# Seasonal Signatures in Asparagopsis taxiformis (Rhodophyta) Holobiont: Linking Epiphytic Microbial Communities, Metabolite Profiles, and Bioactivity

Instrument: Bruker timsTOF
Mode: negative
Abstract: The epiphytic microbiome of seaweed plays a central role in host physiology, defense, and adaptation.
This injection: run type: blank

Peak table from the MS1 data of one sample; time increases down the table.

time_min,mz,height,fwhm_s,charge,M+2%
6.31,134.9734,1.4e3,19,-,-
6.35,609.7903,1.4e3,13,-,-
6.36,718.7618,1.6e3,103,-,-
6.36,629.7874,1.3e3,11,-,-
6.36,436.8409,1.3e3,8,-,-
6.38,160.9497,1.4e3,5,-,-
6.40,134.9734,1.4e3,19,-,-
6.43,662.7696,1.2e3,20,-,-
6.43,528.8058,1.2e3,13,-,-
6.45,474.8488,1.3e3,9,-,-
6.47,584.7932,1.1e3,12,-,-
6.54,164.9786,1.5e3,5,-,-
6.57,142.9964,1.4e3,7,-,-
6.59,114.9345,1.2e3,10,-,-
6.61,145.9714,1.1e3,6,-,-
6.63,262.9085,1.1e3,8,-,-
6.64,335.9005,1.4e3,30,-,-
6.64,609.7902,1.1e3,11,-,-
6.72,620.7866,1.0e3,11,-,-
6.79,482.8726,1.5e3,28,-,-
6.82,142.9962,1.2e3,10,-,-
6.84,144.9654,1.5e3,42,-,-
6.84,269.2128,1.4e3,11,-,-
6.91,368.8850,1.6e3,110,-,-
6.91,580.8138,1.3e3,12,-,-
7.04,640.7815,1.2e3,11,-,-
7.06,236.1059,1.1e3,7,-,-
7.11,450.8292,1.4e3,15,-,-
7.13,556.8002,1.5e3,26,-,-
7.19,474.8488,1.1e3,13,-,-
7.24,244.8752,1.5e3,17,-,-
7.24,217.0037,1.1e3,9,-,-
7.26,154.9478,1.2e3,11,-,-
7.27,114.9345,1.4e3,25,-,-
7.31,450.8388,1.6e3,7,-,-
7.49,244.8752,1.4e3,25,-,-
7.49,450.8333,1.2e3,16,-,-
7.55,375.8709,1.3e3,12,-,-
7.75,236.1061,1.2e3,12,-,-
7.75,114.9344,1.1e3,8,-,-
7.87,248.8960,1.3e3,17,-,-
7.96,244.8754,1.1e3,13,-,-
8.00,328.8855,1.3e3,18,-,-
8.03,156.9552,1.3e3,13,-,-
8.05,354.8603,1.3e3,40,-,-
8.07,367.1650,1.2e3,17,-,-
8.12,114.9345,1.3e3,12,-,-
8.17,172.9581,1.1e3,4,-,-
8.26,248.8956,1.4e3,8,-,-
8.32,116.9625,1.5e3,30,-,-
8.36,331.2872,1.6e3,9,-,-
8.40,288.8890,1.4e3,7,-,-
8.42,119.9474,1.5e3,32,-,-
8.48,248.8957,1.5e3,11,-,-
8.51,470.2440,1.4e3,15,-,-
8.55,447.2568,1.3e3,23,-,-
8.63,240.0792,1.4e3,5,-,-
8.78,367.1654,1.6e3,39,-,-
8.78,470.2442,1.4e3,16,-,-
8.81,527.1993,1.4e3,24,-,-
8.81,116.9626,1.4e3,13,-,-
8.83,261.0607,1.2e3,13,-,-
8.87,184.8642,1.5e3,44,-,-
8.89,100.9340,1.5e3,13,-,-
8.98,411.1706,1.2e3,8,-,-
9.00,332.2928,1.3e3,15,-,-
9.00,523.2169,1.2e3,9,-,-
9.04,466.2274,1.6e3,39,-,-
9.04,692.2903,1.4e3,26,-,-
9.06,666.2404,1.5e3,22,-,-
9.08,495.3688,1.2e3,6,-,-
9.16,357.3206,1.2e3,7,-,-
9.33,536.2959,1.5e3,15,-,-
9.33,811.5581,1.3e3,17,-,-
9.38,703.3008,1.5e3,15,-,-
9.40,497.2869,1.3e3,13,-,-
9.45,744.6276,1.4e3,48,-,-
9.45,719.6043,1.4e3,46,-,-
9.47,471.2727,1.3e3,33,-,-
9.49,469.2304,1.5e3,11,-,-
9.49,294.1798,1.2e3,19,-,-
9.68,719.6136,1.3e3,11,-,-
9.77,511.2607,1.2e3,10,-,-
9.86,812.5186,1.6e3,28,-,-
9.88,805.5055,1.5e3,33,-,-
9.91,865.5257,1.4e3,38,-,-
10.00,560.2788,1.4e3,9,-,-
10.11,130.9444,1.3e3,22,-,-
10.14,571.3267,1.3e3,21,-,-
10.14,455.2712,1.2e3,19,-,-
10.17,935.5965,1.2e3,7,-,-
10.22,341.0060,1.5e3,10,-,-
10.37,526.3153,1.3e3,11,-,-
10.43,367.2627,1.5e3,53,-,-
10.46,366.2685,1.4e3,13,-,-
10.49,130.9445,1.4e3,28,-,-
10.51,725.4574,1.2e3,7,-,-
10.54,641.3071,1.3e3,6,-,-
10.54,630.5110,1.2e3,8,-,-
10.54,644.5278,1.1e3,8,-,-
10.57,1139.5177,1.6e3,6,-,-
10.57,814.6056,1.5e3,10,-,-
10.59,468.2357,1.4e3,21,-,-
10.59,768.6004,1.3e3,8,-,-
10.71,282.2531,1.3e3,16,-,-
10.77,605.4471,1.3e3,15,-,-
10.80,531.3743,1.5e3,31,-,-
10.80,591.4313,1.5e3,15,-,-
10.80,645.5157,1.3e3,34,-,-
10.86,540.3282,1.6e3,17,-,-
10.86,117.9288,1.4e3,39,-,-
10.86,629.4947,1.4e3,18,-,-
10.93,265.1485,1.1e3,11,-,-
10.96,654.5426,1.4e3,17,-,-
10.99,253.0939,1.6e3,36,-,-
10.99,719.4412,1.5e3,9,3,-
10.99,754.6578,1.3e3,17,-,-
10.99,725.4991,1.3e3,11,-,-
11.02,669.6063,1.6e3,20,-,-
11.02,715.4261,1.4e3,14,-,-
11.02,708.6515,1.4e3,25,-,-
11.02,791.4035,1.4e3,16,-,-
11.02,761.4575,1.3e3,9,-,-
11.05,706.6360,1.6e3,9,-,-
11.05,815.5896,1.5e3,23,-,-
11.05,425.1854,1.4e3,34,-,-
11.05,728.5997,1.4e3,14,-,-
11.05,868.5079,1.4e3,13,-,-
11.05,115.0403,1.3e3,11,-,-
11.08,692.6202,1.4e3,15,-,-
11.14,343.2681,1.6e3,50,-,-
11.15,340.3232,1.6e3,19,-,-
11.19,761.6206,1.3e3,7,-,-
11.21,292.8922,1.4e3,10,-,-
11.23,634.5183,1.4e3,8,-,-
11.28,102.9570,1.3e3,17,-,-
11.30,254.9874,1.3e3,8,-,-
11.31,530.4668,1.5e3,13,-,-
11.61,312.8993,1.1e3,10,-,-
11.63,765.5136,1.3e3,12,-,-
11.63,194.9402,1.1e3,7,-,-
11.66,254.9274,1.4e3,7,-,-
11.68,764.5182,1.5e3,17,-,-
11.68,303.0371,1.2e3,6,-,-
11.70,300.8758,1.4e3,5,-,-
11.70,471.2253,1.3e3,7,-,-
11.73,256.9235,1.5e3,8,-,-
11.75,130.9519,1.6e3,5,-,-
11.75,198.8939,1.4e3,12,-,-
11.77,261.0605,1.5e3,11,-,-
11.82,694.2716,1.3e3,7,-,-
11.90,408.8304,1.4e3,13,-,-
12.03,774.7352,1.3e3,16,-,-
12.03,340.9006,1.2e3,9,-,-
12.05,450.8309,1.4e3,16,-,-
12.07,799.7299,1.3e3,14,-,-
12.07,946.6641,1.3e3,16,-,-
12.09,613.8014,1.5e3,17,-,-
12.09,668.7672,1.4e3,13,-,-
12.11,852.7156,1.5e3,15,-,-
12.11,714.7595,1.2e3,10,-,-
12.14,593.8069,1.5e3,15,-,-
12.14,715.7572,1.4e3,17,-,-
12.14,414.8650,1.4e3,9,-,-
12.14,707.7687,1.2e3,9,-,-
12.15,314.9016,1.5e3,22,-,-
12.15,844.7247,1.5e3,11,-,-
12.15,609.7919,1.5e3,32,-,-
12.15,682.7742,1.4e3,17,-,-
12.17,520.8282,1.5e3,13,-,-
12.17,970.6848,1.5e3,7,-,-
12.17,654.7876,1.5e3,22,-,-
12.17,295.9073,1.4e3,10,-,-
12.19,668.7730,1.4e3,21,-,-
12.19,637.7804,1.4e3,24,-,-
12.21,584.7950,1.5e3,34,-,-
12.21,630.7837,1.4e3,11,-,-
12.21,832.7145,1.3e3,15,-,-
12.22,613.3012,1.5e3,11,-,-
12.22,760.7518,1.1e3,10,-,-
12.24,785.7361,1.3e3,13,-,-
12.24,118.9277,1.2e3,7,-,-
12.26,368.3851,1.5e3,18,-,-
12.28,348.8894,1.5e3,41,-,-
12.28,523.8231,1.4e3,26,-,-
12.28,768.7349,1.4e3,25,-,-
12.28,602.7923,1.1e3,10,-,-
12.29,478.8317,1.5e3,20,-,-
12.29,437.8600,1.1e3,5,-,-
12.31,429.8486,1.3e3,8,-,-
12.34,116.9603,1.5e3,30,-,-
12.34,295.9079,1.2e3,4,-,-
12.36,322.8900,1.3e3,10,-,-
12.38,244.8753,1.3e3,10,-,-
12.43,520.8229,1.3e3,8,-,-
12.43,442.8467,1.1e3,7,-,-
12.45,426.8442,1.1e3,7,-,-
12.52,396.8623,1.6e3,31,-,-
12.53,446.8411,1.4e3,16,-,-
12.53,476.8383,1.3e3,21,-,-
12.55,291.8965,1.3e3,16,-,-
12.57,393.8592,1.5e3,26,-,-
12.57,372.8653,1.4e3,20,-,-
12.64,428.8515,1.5e3,8,-,-
12.72,178.9631,1.2e3,7,-,-
12.77,158.9443,1.4e3,10,-,-
12.79,260.8931,1.3e3,17,-,-
12.81,304.9017,1.2e3,15,-,-
12.82,172.9583,1.5e3,39,-,-
13.12,201.0260,1.4e3,20,-,-
13.12,176.9360,1.3e3,12,-,-
13.44,255.2337,1.4e3,26,-,-
13.46,410.8255,1.2e3,12,-,-
13.51,416.9000,1.5e3,29,-,-
13.51,262.9084,1.4e3,17,-,-
13.51,372.8639,1.2e3,9,-,-
13.53,361.8687,1.2e3,13,-,-
13.56,436.8432,1.3e3,30,-,-
13.56,556.8027,1.3e3,12,-,-
13.58,425.8459,1.4e3,14,-,-
13.58,522.8081,1.3e3,15,-,-
13.65,375.8705,1.5e3,9,-,-
13.65,408.8556,1.4e3,8,-,-
13.65,306.8984,1.4e3,22,-,-
13.71,578.9527,1.5e3,5,-,-
13.73,472.9885,1.4e3,7,-,-
13.81,397.8609,1.5e3,6,-,-
13.81,372.8631,1.4e3,6,-,-
13.82,522.8080,1.4e3,14,-,-
13.82,311.8934,1.4e3,6,-,-
13.82,161.1008,1.3e3,10,-,-
13.84,180.9272,1.1e3,5,-,-
13.86,450.8215,1.3e3,8,-,-
13.87,401.8715,1.1e3,7,-,-
13.93,308.1879,1.5e3,4,-,-
14.00,255.2337,1.2e3,15,-,-
14.12,354.8600,1.1e3,7,-,-
14.14,178.9032,1.3e3,26,-,-
14.19,248.8957,1.2e3,14,-,-
14.26,367.1660,1.5e3,15,-,-
14.31,535.2127,1.3e3,13,-,-
14.34,419.1519,1.3e3,17,-,-
14.36,327.1803,1.5e3,32,-,-
14.38,240.0798,1.4e3,16,-,-
14.39,700.3256,1.5e3,26,-,-
14.41,763.5150,1.5e3,20,-,-
14.43,307.1963,1.5e3,22,-,-
14.43,367.1639,1.4e3,10,-,-
14.46,642.5758,1.4e3,19,-,-
14.48,449.2953,1.4e3,11,-,-
14.50,487.2054,1.1e3,11,-,-
14.53,446.2421,1.5e3,11,-,-
14.53,172.8434,1.1e3,5,-,-
14.57,134.8948,1.4e3,13,-,-
14.58,535.2127,1.4e3,16,-,-
14.62,240.0795,1.2e3,13,-,-
14.82,354.8605,1.5e3,17,-,-
